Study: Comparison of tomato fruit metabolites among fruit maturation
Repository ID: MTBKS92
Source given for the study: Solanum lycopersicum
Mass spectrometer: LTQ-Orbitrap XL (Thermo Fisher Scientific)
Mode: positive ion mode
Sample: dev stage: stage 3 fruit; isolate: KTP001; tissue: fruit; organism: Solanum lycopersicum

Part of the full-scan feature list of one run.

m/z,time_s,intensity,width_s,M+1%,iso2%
685.436,5306,3.7e4,14,51,-
897.627,5308,1.5e5,16,57,22
764.538,5308,9.1e4,16,50,17
708.511,5308,8.2e4,16,52,15
750.522,5308,7.6e4,16,48,-
694.496,5308,5.6e4,18,47,-
1038.485,5310,1.1e5,16,68,94
629.503,5310,6.6e4,813,-,-
512.415,5312,9.2e4,972,-,-
199.275,5312,3.5e4,34,-,-
146.980,5316,4.6e4,140,-,-
103.956,5316,3.3e4,252,-,-
327.179,5334,3.3e4,18,-,-
483.408,5340,6.0e4,884,-,-
716.552,5341,1.1e5,836,-,-
644.494,5341,8.1e4,838,-,-
236.178,5341,5.2e4,392,-,-
570.457,5343,2.7e5,941,32,-
614.484,5343,2.4e5,943,-,-
540.447,5343,1.9e5,970,-,-
496.421,5343,1.9e5,964,-,-
102.091,5343,1.8e5,124,-,-
628.499,5343,1.8e5,952,-,-
235.175,5343,7.3e4,47,-,-
659.513,5343,7.0e4,941,-,-
235.187,5343,5.3e4,16,-,-
333.300,5343,3.8e4,775,-,-
620.582,5343,3.6e4,37,42,-
235.173,5345,3.7e4,29,-,-
998.289,5349,4.5e4,14,89,78
818.914,5349,4.4e4,65,-,-
199.272,5353,3.7e4,22,-,-
235.192,5353,3.7e4,18,-,-
235.185,5369,1.2e5,10,10,64
673.529,5369,5.9e4,763,-,-
376.046,5369,3.3e4,20,-,-
526.431,5371,2.6e5,976,-,-
482.405,5371,2.2e5,1092,-,-
584.473,5371,1.9e5,1045,-,-
438.379,5371,1.5e5,941,-,-
702.536,5371,1.5e5,888,-,-
235.176,5371,1.0e5,10,-,-
746.562,5371,8.8e4,813,-,-
408.368,5371,6.9e4,976,-,-
453.398,5373,3.9e4,744,-,-
199.277,5373,3.6e4,16,-,-
327.168,5377,3.4e4,22,-,-
576.556,5387,3.8e4,41,-,-
235.175,5404,5.4e4,37,-,-
556.442,5408,8.9e4,948,-,-
537.535,5410,6.0e4,28,-,-
199.279,5416,3.5e4,22,-,-
717.555,5420,4.3e4,494,-,-
684.203,5424,1.3e5,16,46,34
235.185,5448,9.0e4,31,-,-
235.175,5448,8.4e4,18,-,-
327.158,5460,3.4e4,22,-,-
1102.699,5461,6.2e4,643,-,-
199.281,5461,4.3e4,26,-,-
235.176,5467,7.2e4,20,-,-
790.589,5467,3.8e4,744,-,-
235.189,5471,3.8e4,24,-,-
235.176,5485,8.9e4,24,-,-
424.363,5485,6.0e4,941,-,-
199.280,5485,3.6e4,16,-,-
235.187,5487,6.6e4,33,-,-
235.185,5489,7.3e4,88,-,-
199.282,5495,3.3e4,12,-,-
235.175,5507,8.1e4,18,-,-
235.187,5507,7.0e4,18,-,-
497.424,5513,5.4e4,852,-,-
327.179,5517,3.2e4,12,-,-
1101.696,5518,8.5e4,1094,-,-
199.283,5536,3.8e4,20,-,-
235.191,5538,5.5e4,12,-,-
235.169,5538,4.5e4,16,-,-
327.179,5540,3.8e4,10,-,-
235.176,5542,7.4e4,29,-,-
199.284,5544,4.6e4,41,-,-
236.178,5552,6.5e4,368,-,-
363.310,5552,4.3e4,777,-,-
760.578,5554,6.7e4,848,-,-
235.188,5560,4.7e4,35,-,-
235.172,5568,4.6e4,14,-,-
199.286,5568,3.3e4,37,-,-
199.286,5587,3.2e4,35,-,-
672.526,5603,1.4e5,915,-,-
235.175,5605,1.3e5,12,-,-
235.176,5605,1.2e5,45,-,-
199.288,5605,3.9e4,31,-,-
313.992,5605,3.4e4,395,-,-
376.046,5605,3.4e4,20,-,-
392.228,5617,3.5e4,128,-,-
235.185,5619,1.3e5,16,-,-
235.189,5627,4.6e4,26,-,-
818.412,5629,5.3e4,45,-,-
235.176,5640,8.3e4,16,-,-
199.285,5644,3.4e4,22,-,-
758.222,5660,6.1e4,24,45,36
608.268,5660,5.3e4,747,-,-
379.038,5662,3.3e5,3828,-,-
327.134,5662,3.5e4,18,-,-
600.468,5664,9.1e4,888,-,-
613.275,5664,3.4e4,617,-,-
199.288,5668,3.5e4,79,-,-
235.170,5674,3.2e4,31,-,-
527.435,5684,7.1e4,952,-,-
199.290,5700,3.8e4,16,-,-
235.176,5701,9.1e4,14,-,-
311.001,5703,1.1e5,2104,-,-
1124.681,5717,1.2e5,752,-,-
439.382,5717,4.1e4,750,-,-
747.566,5717,4.0e4,527,-,-
309.004,5723,1.1e5,3181,-,-
541.450,5725,6.0e4,905,-,-
421.352,5725,3.8e4,754,-,-
327.157,5725,3.3e4,30,-,-
199.287,5731,3.3e4,29,-,-
327.164,5733,3.2e4,12,-,-
235.185,5735,1.2e5,16,-,-
235.175,5751,8.7e4,55,-,-
658.510,5755,2.0e5,952,-,-
1118.723,5755,1.1e5,777,-,-
1125.685,5757,4.3e4,679,-,-
565.567,5762,3.4e4,33,37,-
199.289,5778,3.6e4,14,-,-
199.291,5790,3.6e4,41,-,-
235.185,5796,9.6e4,14,-,-
1123.678,5798,1.7e5,748,-,-
235.175,5798,9.3e4,29,-,-
394.353,5798,7.1e4,744,-,-
235.176,5827,1.1e5,16,-,-
327.157,5835,3.3e4,18,-,-
199.296,5853,3.8e4,12,-,-
235.186,5859,5.7e4,32,18,14
607.265,5863,1.4e5,792,-,-
235.175,5863,8.9e4,22,-,-
235.176,5871,7.3e4,13,-,-
138.091,5875,1.2e5,7,-,-
125.986,5877,2.7e5,7,11,-
141.958,5877,1.7e5,6,-,-
182.962,5877,1.6e5,16,-,-
151.035,5877,5.9e4,8,-,-
313.905,5877,4.1e4,5,-,-
140.996,5878,3.2e5,6,-,-
140.962,5878,2.4e5,4,-,-
145.954,5878,2.1e5,6,-,-
124.964,5878,1.8e5,6,-,-
115.964,5878,1.6e5,8,-,-
141.983,5878,1.3e5,6,-,-
142.991,5878,1.3e5,6,-,-
181.988,5878,1.3e5,4,-,-
223.988,5878,1.3e5,13,-,-
111.522,5878,1.3e5,6,-,-
188.979,5878,1.0e5,4,-,-
291.885,5878,9.5e4,6,-,-
144.982,5878,9.1e4,11,-,-
113.017,5878,7.6e4,6,-,-
171.992,5878,7.4e4,4,-,-
126.960,5878,6.6e4,6,-,-
248.863,5878,6.5e4,6,-,-
101.509,5878,6.1e4,8,-,-
117.960,5878,5.9e4,6,-,-
100.957,5878,5.8e4,6,-,-
286.892,5878,5.3e4,6,-,-
165.991,5878,5.0e4,6,-,-
114.956,5878,4.4e4,4,-,-
112.520,5878,4.2e4,9,-,-
100.510,5880,3.0e5,8,-,-
271.916,5880,2.6e5,6,-,-
289.889,5880,2.0e5,6,-,-
230.890,5880,1.6e5,6,-,-
138.980,5880,9.8e4,6,-,-
102.034,5880,8.5e4,8,-,-
154.967,5880,6.7e4,23,-,-
195.993,5880,6.5e4,23,-,-
327.155,5880,6.2e4,6,-,-
199.299,5880,5.9e4,31,-,-
110.008,5880,4.4e4,16,-,-
163.991,5881,8.8e4,9,-,-
246.862,5881,7.7e4,19,-,-
138.995,5881,5.1e4,12,-,-
139.963,5882,1.1e5,32,-,-
180.990,5882,9.2e4,40,-,-
327.149,5882,4.9e4,9,-,-
110.521,5882,3.7e4,8,-,-
183.986,5882,3.6e4,28,-,-
287.889,5884,2.6e5,19,-,-
142.959,5884,4.4e4,28,-,-
578.032,5884,4.0e4,14,-,-
577.912,5884,3.7e4,16,-,-
149.988,5884,3.3e4,15,-,-
172.956,5886,1.6e5,23,-,-
199.301,5886,7.2e4,39,-,-
140.951,5886,5.5e4,11,-,-
154.990,5887,1.4e5,35,-,-
120.969,5887,4.3e4,21,-,-
577.942,5887,3.2e4,10,-,-
174.953,5889,4.8e4,25,-,-
192.061,5889,3.9e4,61,-,-
